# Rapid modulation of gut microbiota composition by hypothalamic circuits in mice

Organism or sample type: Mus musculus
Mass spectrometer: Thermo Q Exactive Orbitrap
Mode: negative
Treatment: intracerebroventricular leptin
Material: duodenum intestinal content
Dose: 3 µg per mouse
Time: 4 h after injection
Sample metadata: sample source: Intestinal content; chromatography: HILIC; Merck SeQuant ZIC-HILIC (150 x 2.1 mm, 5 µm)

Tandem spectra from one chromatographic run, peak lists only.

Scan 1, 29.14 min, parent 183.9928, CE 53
113.990:218 112.987:141 69.999:630 68.996:999

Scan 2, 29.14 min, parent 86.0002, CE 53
86.000:999 75.863:63

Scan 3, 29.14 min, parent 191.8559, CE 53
163.875:194 145.864:375 92.999:177 91.992:120 61.988:999

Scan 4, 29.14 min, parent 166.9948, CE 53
136.502:192 91.990:233 84.183:200 68.996:999 62.547:193 62.036:149 59.241:168 58.481:167 55.818:165

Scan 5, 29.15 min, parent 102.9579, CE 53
76.029:353 61.988:999 59.014:448

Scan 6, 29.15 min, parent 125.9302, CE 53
125.930:983 106.088:682 102.133:696 91.990:999 65.999:806 57.933:638

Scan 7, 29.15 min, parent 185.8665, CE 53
157.885:312 139.874:401 91.994:274 61.988:999

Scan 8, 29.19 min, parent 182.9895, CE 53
112.987:269 68.996:999

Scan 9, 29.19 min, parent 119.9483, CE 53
61.988:999

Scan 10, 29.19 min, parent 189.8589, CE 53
189.859:46 161.877:278 143.867:524 61.988:999

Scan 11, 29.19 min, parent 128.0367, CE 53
128.037:999 103.184:125 95.250:100 91.993:165 86.734:105 71.056:89 56.581:94 55.133:89

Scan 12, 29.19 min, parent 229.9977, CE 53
183.992:87 113.991:148 112.987:187 91.989:49 69.999:386 68.996:999

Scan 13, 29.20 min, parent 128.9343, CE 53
111.047:154 84.944:999 71.048:136

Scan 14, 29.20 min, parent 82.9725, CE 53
79.054:999 55.694:813

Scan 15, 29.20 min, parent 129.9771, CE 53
124.969:49 111.886:54 100.876:47 85.004:48 81.968:47 61.988:999

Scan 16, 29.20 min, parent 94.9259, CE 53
94.926:999 86.300:316 85.465:419 74.691:279 74.354:296 74.026:360 62.312:309 60.104:265 53.091:275

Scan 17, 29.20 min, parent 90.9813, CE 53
71.818:999 71.322:784 55.585:897

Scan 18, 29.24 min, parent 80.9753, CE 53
53.888:999

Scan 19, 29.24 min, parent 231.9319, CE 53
99.927:141 61.988:999

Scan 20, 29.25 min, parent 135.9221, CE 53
123.700:94 102.606:78 99.674:76 91.994:88 73.279:72 69.223:72 62.157:78 61.988:999 61.272:72 52.656:68

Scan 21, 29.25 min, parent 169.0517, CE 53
169.052:999 154.314:759 140.993:739 135.199:777 91.990:810 70.314:658 51.591:545

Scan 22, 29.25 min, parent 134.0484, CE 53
134.049:999 116.009:187 107.038:310 89.884:184

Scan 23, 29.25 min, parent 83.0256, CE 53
83.026:999 55.800:110 50.839:115

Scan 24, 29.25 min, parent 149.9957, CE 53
115.343:854 87.400:752 86.731:999 78.592:817 78.287:968 72.535:779 66.416:750 60.079:723 56.199:811

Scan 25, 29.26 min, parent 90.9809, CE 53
82.295:992 77.335:985 73.140:880 72.993:979 64.072:851 53.528:999

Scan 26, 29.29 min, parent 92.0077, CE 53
81.983:891 81.897:999 69.058:874 56.049:881

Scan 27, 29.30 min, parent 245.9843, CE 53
61.988:999

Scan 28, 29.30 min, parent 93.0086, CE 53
93.010:999 65.999:302 65.918:183 65.015:572 64.007:202

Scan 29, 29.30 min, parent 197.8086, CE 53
197.810:310 195.132:296 162.840:856 113.064:251 91.992:329 61.988:999 61.092:228

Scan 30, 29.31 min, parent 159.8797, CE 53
159.880:577 141.870:479 112.684:286 71.349:244 66.516:308 61.988:999 50.302:220
